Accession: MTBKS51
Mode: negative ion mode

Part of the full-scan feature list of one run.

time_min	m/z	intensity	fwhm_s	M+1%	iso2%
14.33	308.749	7.1e0	7	-	-
14.33	101.931	1.8e1	5	-	-
14.35	925.245	1.0e1	3	-	-
14.37	136.892	3.4e1	29	-	-
14.37	102.938	1.4e1	8	-	-
14.38	199.853	3.4e1	9	-	-
14.38	170.836	2.6e1	6	-	-
14.39	159.874	1.3e1	2	-	-
14.39	197.858	1.1e1	11	-	-
14.39	292.782	6.1e0	4	-	-
14.39	926.251	5.1e0	3	-	-
14.40	397.230	1.5e1	3	-	-
14.41	113.927	1.7e1	9	-	-
14.41	138.888	6.1e0	3	-	-
14.42	174.867	2.2e1	3	-	-
14.42	713.192	1.3e1	6	-	-
14.42	112.987	1.3e1	9	-	-
14.43	353.206	1.8e1	6	-	-
14.44	102.947	1.7e1	3	-	-
14.44	216.856	9.1e0	5	-	-
14.45	293.185	1.5e1	4	-	-
14.45	172.868	1.3e1	6	-	-
14.45	123.906	9.1e0	8	-	-
14.45	778.486	9.1e0	4	-	-
14.47	339.208	8.1e0	4	-	-
14.48	172.834	2.3e1	4	-	-
14.48	137.008	2.0e1	5	-	-
14.48	293.179	1.3e1	6	-	-
14.49	822.434	5.1e0	3	-	-
14.50	208.828	1.2e1	4	-	-
14.51	654.265	1.0e1	7	-	-
14.52	162.841	9.1e0	5	-	-
14.52	142.946	6.3e0	4	-	-
14.53	405.274	3.2e1	4	-	-
14.53	172.832	1.9e1	6	-	-
14.54	421.225	1.9e1	4	-	-
14.55	817.485	1.1e1	5	-	-
14.55	102.927	8.1e0	7	-	-
14.56	114.936	2.0e1	9	-	-
14.57	102.934	9.7e0	7	-	-
14.59	823.466	8.1e0	7	-	-
14.60	655.423	2.9e1	3	-	-
14.60	137.006	1.6e1	3	-	-
14.60	142.942	8.1e0	4	-	-
14.60	199.856	4.1e1	9	-	-
14.61	168.841	1.5e1	4	-	-
14.62	405.268	3.8e1	7	-	-
14.64	741.469	1.9e1	3	-	-
14.65	170.832	2.0e1	3	-	-
14.65	831.500	7.1e0	5	-	-
14.65	145.927	7.1e0	2	-	-
14.66	101.933	2.1e1	15	-	-
14.66	326.186	1.3e1	4	-	-
14.66	123.904	1.0e1	4	-	-
14.67	114.940	1.8e1	4	-	-
14.67	397.232	1.1e1	6	-	-
14.67	118.899	7.0e0	6	-	-
14.68	112.988	1.6e1	7	-	-
14.68	682.309	1.1e1	3	-	-
14.68	135.898	9.1e0	10	-	-
14.69	168.838	1.5e1	3	-	-
14.71	485.293	2.7e1	5	-	-
14.71	816.494	1.9e1	4	-	-
14.71	925.242	9.1e0	3	-	-
14.71	276.784	8.0e0	5	-	-
14.71	112.985	1.4e1	7	-	-
14.72	199.853	3.7e1	8	-	-
14.72	172.826	1.5e1	4	-	-
14.72	145.930	6.1e0	5	-	-
14.73	200.856	4.1e1	9	-	-
14.73	197.856	8.9e0	6	-	-
14.74	705.458	1.2e1	3	-	-
14.74	161.866	1.0e1	4	-	-
14.74	339.202	8.1e0	3	-	-
14.74	207.843	6.1e0	4	-	-
14.75	410.250	8.1e0	5	-	-
14.76	117.928	4.1e1	11	-	-
14.76	118.901	1.3e1	3	-	-
14.76	308.763	8.1e0	5	-	-
14.76	422.228	1.0e1	5	-	-
14.77	101.933	2.7e1	9	-	-
14.77	176.856	1.2e1	4	-	-
14.78	713.184	1.5e1	7	-	-
14.79	199.856	3.9e1	4	-	-
14.80	113.926	2.2e1	10	-	-
14.80	114.938	2.0e1	3	-	-
14.80	925.255	1.3e1	5	-	-
14.81	118.939	9.1e0	6	-	-
14.82	144.925	3.7e1	24	-	-
14.82	123.910	1.0e1	4	-	-
14.82	795.469	6.1e0	5	-	-
14.82	477.180	4.1e0	3	-	-
14.83	102.932	2.5e1	4	-	-
14.86	144.922	3.0e1	6	-	-
14.86	326.197	1.4e1	4	-	-
14.87	923.357	5.1e0	5	-	-
14.87	815.508	3.4e1	5	-	-
14.87	290.787	1.2e1	3	-	-
14.87	714.203	8.1e0	5	-	-
14.88	142.953	7.1e0	4	-	-
14.91	339.193	1.1e1	6	-	-
14.91	197.861	1.0e1	4	-	-
14.91	155.874	8.1e0	3	-	-
14.92	713.179	2.1e1	6	-	-
14.93	451.316	1.2e1	3	-	-
14.94	172.868	1.3e1	8	-	-
14.95	208.823	1.5e1	5	-	-
14.96	234.824	1.6e1	11	-	-
14.96	135.898	1.2e1	4	-	-
14.96	326.196	1.1e1	4	-	-
14.97	806.480	2.0e1	7	-	-
14.97	123.908	1.1e1	5	-	-
14.98	174.866	2.6e1	6	-	-
14.98	759.478	6.8e0	5	-	-
14.98	216.856	3.6e1	8	-	-
14.98	183.856	1.3e1	5	-	-
15.00	741.470	3.2e1	8	-	-
15.00	310.758	9.1e0	6	-	-
15.01	101.935	2.8e1	5	-	-
15.02	138.890	6.3e0	6	-	-
15.04	283.787	1.3e1	8	-	-
15.06	125.902	1.0e1	7	-	-
15.07	635.256	6.1e0	5	-	-
15.08	821.465	2.4e1	3	-	-
15.08	210.828	1.4e1	4	-	-
15.08	326.192	1.3e1	9	-	-
15.09	118.924	2.4e1	6	-	-
15.09	168.844	1.3e1	6	-	-
15.09	777.462	1.1e1	4	-	-
15.09	341.723	9.1e0	5	-	-
15.09	112.986	2.5e1	24	-	-
15.09	184.870	2.2e1	3	-	-
15.09	272.798	1.6e1	5	-	-
15.10	620.268	2.2e1	7	-	-
15.10	135.897	1.7e1	5	-	-
15.10	925.213	1.3e1	4	-	-
15.11	433.331	1.8e1	4	-	-
15.11	294.179	1.1e1	9	-	-
15.12	273.796	1.1e1	3	-	-
15.12	531.138	8.1e0	4	-	-
15.12	172.878	6.8e0	4	-	-
15.13	125.899	1.1e1	6	-	-
15.14	114.936	3.7e1	11	-	-
15.15	216.853	4.1e1	4	-	-
15.15	372.719	1.1e1	3	-	-
15.15	183.859	1.2e1	4	-	-
15.15	213.867	8.1e0	5	-	-
15.16	201.854	2.5e1	14	-	-
15.17	815.492	3.8e1	10	-	-
15.17	485.277	3.0e1	5	-	-
15.18	807.494	2.8e1	7	-	-
15.18	741.480	2.3e1	4	-	-
15.18	421.233	1.6e1	5	-	-
15.18	150.895	9.1e0	4	-	-
15.19	208.826	2.2e1	7	-	-
15.19	290.787	1.9e1	5	-	-
15.19	142.932	1.4e1	4	-	-
15.19	743.470	1.3e1	4	-	-
15.19	263.173	1.2e1	6	-	-
15.19	297.783	1.1e1	4	-	-
15.20	189.853	1.3e1	8	-	-
15.20	120.905	9.7e0	4	-	-
15.20	145.923	9.1e0	6	-	-
15.20	267.784	7.7e0	4	-	-
15.20	374.707	1.4e1	5	-	-
15.21	174.869	3.1e1	4	-	-
15.22	112.988	2.3e1	8	-	-
15.22	310.747	1.5e1	5	-	-
15.23	308.755	2.6e1	5	-	-
15.23	485.291	2.3e1	6	-	-
15.23	201.860	2.1e1	4	-	-
15.24	102.934	1.7e1	3	-	-
15.24	169.876	9.1e0	9	-	-
15.25	274.790	2.5e1	7	-	-
15.26	114.938	3.5e1	7	-	-
15.26	816.513	2.8e1	7	-	-
15.26	308.759	1.8e1	5	-	-
15.26	407.275	8.4e0	5	-	-
15.26	270.801	5.8e0	6	-	-
15.26	174.865	3.3e1	15	-	-
15.28	376.717	1.2e1	3	-	-
15.29	210.826	1.2e1	3	-	-
15.31	197.856	1.9e1	5	-	-
15.31	217.854	1.2e1	4	-	-
15.31	406.276	2.8e1	7	-	-
15.31	184.863	1.9e1	5	-	-
15.32	325.189	4.1e1	12	-	-
15.32	271.788	1.1e1	3	-	-
15.33	174.867	2.8e1	8	-	-
15.33	837.465	1.2e1	4	-	-
15.34	123.902	1.4e1	16	-	-
15.34	214.854	1.2e1	5	-	-
15.35	692.549	1.0e1	4	-	-
15.36	485.295	3.2e1	6	-	-
15.36	339.195	1.1e1	4	-	-
15.36	191.850	7.1e0	3	-	-
15.37	141.919	7.1e0	3	-	-
15.37	591.264	2.0e1	3	-	-
15.38	274.790	2.8e1	3	-	-
15.38	316.785	1.6e1	8	-	-
15.38	374.719	1.5e1	3	-	-
15.40	197.861	1.9e1	3	-	-
15.40	135.898	1.6e1	10	-	-
15.40	275.795	1.5e1	5	-	-
15.40	169.880	1.3e1	7	-	-
15.40	384.701	6.1e0	5	-	-
15.41	183.855	1.5e1	4	-	-
15.42	809.463	1.2e1	5	-	-
15.42	294.183	8.8e0	7	-	-
15.43	791.491	3.5e1	5	-	-
15.43	761.475	2.2e1	6	-	-
15.43	198.870	1.3e1	6	-	-
15.45	113.925	3.3e1	9	-	-
15.45	585.365	1.9e1	3	-	-
15.45	1001.246	1.6e1	4	-	-
15.45	375.718	1.3e1	6	-	-
15.45	306.756	1.0e1	5	-	-
15.45	471.333	8.1e0	5	-	-
15.46	234.818	2.5e1	5	-	-
15.46	805.608	1.4e1	5	-	-
15.46	383.705	1.3e1	10	-	-
15.46	183.859	1.1e1	4	-	-
15.47	112.985	3.3e1	6	-	-
15.47	136.895	3.3e1	10	-	-
15.47	395.265	1.6e1	3	-	-
15.48	815.504	3.6e1	4	-	-
15.48	102.931	1.5e1	5	-	-
15.48	297.782	1.1e1	5	-	-
15.48	118.929	3.2e1	8	-	-
15.48	308.752	2.9e1	11	-	-
15.48	208.827	2.0e1	6	-	-
15.48	176.862	1.6e1	11	-	-
15.49	174.867	2.8e1	7	-	-
15.49	120.902	7.1e0	5	-	-
15.51	421.226	1.7e1	8	-	-
15.51	628.458	1.1e1	5	-	-
15.51	294.185	7.7e0	5	-	-
15.53	816.513	2.7e1	5	-	-
15.53	241.794	1.0e1	3	-	-
15.53	723.611	8.1e0	4	-	-
15.54	925.237	2.6e1	3	-	-
15.55	118.898	1.3e1	6	-	-
15.56	276.789	1.8e1	4	-	-
15.56	457.309	1.4e1	4	-	-
15.56	145.928	1.1e1	5	-	-
15.56	384.699	9.1e0	3	-	-
15.56	1031.332	6.1e0	5	-	-
15.57	691.552	1.5e1	4	-	-
15.57	169.882	1.4e1	4	-	-
15.58	306.755	1.5e1	7	-	-
15.58	236.820	8.1e0	5	-	-
15.59	263.164	1.7e1	5	-	-
15.59	189.859	1.6e1	3	-	-
15.59	169.876	1.3e1	9	-	-
15.59	184.864	2.8e1	7	-	-
15.60	235.823	1.2e1	4	-	-
15.61	741.479	2.5e1	10	-	-
15.62	183.862	1.6e1	6	-	-
15.63	234.816	2.2e1	6	-	-
15.63	408.674	1.3e1	4	-	-
15.63	202.863	1.2e1	5	-	-
15.64	395.261	1.2e1	5	-	-
15.64	381.288	2.8e1	6	-	-
15.64	376.700	1.3e1	5	-	-
15.66	272.793	2.3e1	8	-	-
15.66	276.790	1.8e1	3	-	-
15.67	201.859	3.0e1	11	-	-
15.67	713.179	2.4e1	5	-	-
15.67	174.866	2.2e1	5	-	-
15.67	339.199	1.1e1	5	-	-
15.68	326.181	1.2e1	6	-	-
15.69	283.785	2.3e1	7	-	-
15.69	807.465	1.5e1	4	-	-
15.69	273.787	1.3e1	4	-	-
15.72	471.333	1.8e1	3	-	-
15.72	135.891	1.3e1	3	-	-
15.72	795.437	7.1e0	3	-	-
15.72	132.927	5.8e0	4	-	-
15.73	102.936	1.9e1	5	-	-
15.73	283.789	1.3e1	3	-	-
15.73	494.098	9.1e0	3	-	-
15.74	125.933	3.5e1	3	-	-
15.74	374.718	1.8e1	4	-	-
15.74	805.599	1.7e1	5	-	-
15.75	713.200	2.1e1	4	-	-
15.75	263.166	2.0e1	5	-	-
15.76	406.275	2.9e1	17	-	-
15.76	299.783	1.9e1	8	-	-
15.76	925.217	1.9e1	7	-	-
15.77	234.823	2.5e1	8	-	-
15.78	184.861	3.1e1	9	-	-
15.79	467.318	1.3e1	3	-	-
15.79	763.578	1.2e1	5	-	-
15.81	118.931	1.9e1	8	-	-
15.81	114.935	3.5e1	25	-	-
15.81	219.841	1.0e1	5	-	-
15.82	485.285	3.5e1	3	-	-
15.82	627.451	1.3e1	4	-	-
15.82	637.158	9.8e0	11	-	-
15.83	357.161	3.5e1	6	-	-
15.83	356.159	2.7e1	4	-	-
15.83	341.729	8.5e0	4	-	-
15.85	699.545	1.1e1	5	-	-
15.86	807.488	1.9e1	4	-	-
15.86	135.894	1.4e1	9	-	-
15.86	267.779	1.3e1	3	-	-
15.86	144.926	3.7e1	5	-	-
15.86	409.271	2.6e1	5	-	-
15.86	174.867	2.3e1	4	-	-
15.86	141.925	1.2e1	6	-	-
15.87	118.900	9.0e0	4	-	-
15.89	220.825	8.1e0	7	-	-
15.90	815.501	3.5e1	13	-	-
15.90	123.901	7.1e0	3	-	-
15.91	495.342	9.1e0	5	-	-
15.92	217.859	1.5e1	7	-	-
15.92	293.182	3.9e1	4	-	-
15.92	451.330	2.5e1	4	-	-
15.92	627.433	1.3e1	8	-	-
15.92	808.488	1.0e1	4	-	-
15.94	925.223	2.4e1	5	-	-
15.94	102.942	1.9e1	4	-	-
15.94	118.930	1.3e1	3	-	-
15.94	171.102	1.2e1	4	-	-
15.95	381.181	2.2e1	2	36	-
15.95	806.610	2.2e1	4	-	-
15.96	274.790	1.9e1	4	-	-
15.96	308.757	1.7e1	5	-	-
15.96	123.902	1.2e1	3	-	-
15.96	627.416	9.7e0	5	-	-
15.97	184.866	3.0e1	9	-	-
15.97	701.518	1.6e1	3	-	-
15.97	195.816	1.2e1	6	-	-
15.98	713.193	2.1e1	9	-	-
15.99	807.474	1.5e1	9	-	-
16.00	235.826	1.3e1	6	-	-
16.01	102.934	1.6e1	5	-	-
16.02	201.859	3.6e1	15	-	-
16.02	713.181	2.1e1	8	-	-
16.02	135.900	1.5e1	3	-	-
16.02	145.927	1.3e1	5	-	-
16.02	482.360	9.1e0	3	-	-
16.03	293.185	3.3e1	5	-	-
16.03	655.493	1.8e1	4	-	-
16.04	308.749	1.9e1	5	-	-
16.04	208.829	1.4e1	7	-	-
16.05	144.923	4.1e1	14	-	-
16.06	234.824	3.8e1	6	-	-
16.06	218.827	2.9e1	5	-	-
16.06	109.936	4.1e0	4	-	-
16.07	374.720	1.6e1	11	-	-
16.07	306.752	1.5e1	4	-	-
16.07	326.198	9.1e0	4	-	-
16.08	815.488	2.6e1	5	-	-
16.08	806.634	1.1e1	6	-	-
16.08	293.183	3.7e1	4	-	-
16.08	481.333	1.5e1	4	-	-
16.10	407.265	1.3e1	5	-	-
16.12	308.754	2.0e1	3	-	-
16.12	210.824	1.2e1	4	-	-
16.12	763.571	1.1e1	11	-	-
16.13	135.894	1.6e1	8	-	-
16.13	195.810	1.1e1	5	-	-
16.13	655.504	2.9e1	7	-	-
16.13	695.543	1.2e1	7	-	-
16.13	294.187	1.1e1	7	-	-
16.13	383.704	1.0e1	3	-	-
16.13	834.505	6.1e0	5	-	-
16.13	189.846	6.1e0	5	-	-
16.14	118.928	2.4e1	10	-	-
16.14	697.492	1.4e1	4	-	-
16.14	264.164	5.1e0	4	-	-
16.14	518.979	5.1e0	4	-	-
16.15	102.953	1.0e1	11	-	-
16.15	141.926	1.0e1	4	-	-
16.15	715.172	8.1e0	6	-	-
16.16	201.857	3.3e1	3	-	-
16.17	901.680	1.1e1	5	-	-
16.17	483.343	9.7e0	8	-	-
16.18	815.511	2.1e1	4	-	-
16.18	198.864	1.8e1	7	-	-
16.18	164.837	5.1e0	5	-	-
16.19	805.634	1.9e1	5	-	-
16.19	184.866	3.2e1	13	-	-
16.19	118.933	1.2e1	5	-	-
16.20	195.814	1.3e1	5	-	-
16.20	127.930	1.0e1	9	-	-
16.21	308.756	1.8e1	7	-	-
16.21	135.901	1.4e1	4	-	-
16.22	136.894	3.8e1	25	-	-
16.22	218.830	2.1e1	4	-	-
16.22	816.505	1.3e1	4	-	-
16.23	325.188	3.4e1	9	-	-
16.23	114.937	2.6e1	8	-	-
16.24	806.601	1.6e1	5	-	-
16.24	763.564	1.2e1	4	-	-
16.24	926.243	1.9e1	6	-	-
16.24	699.478	1.6e1	5	-	-
16.24	174.867	1.5e1	5	-	-
16.24	145.926	7.1e0	4	-	-
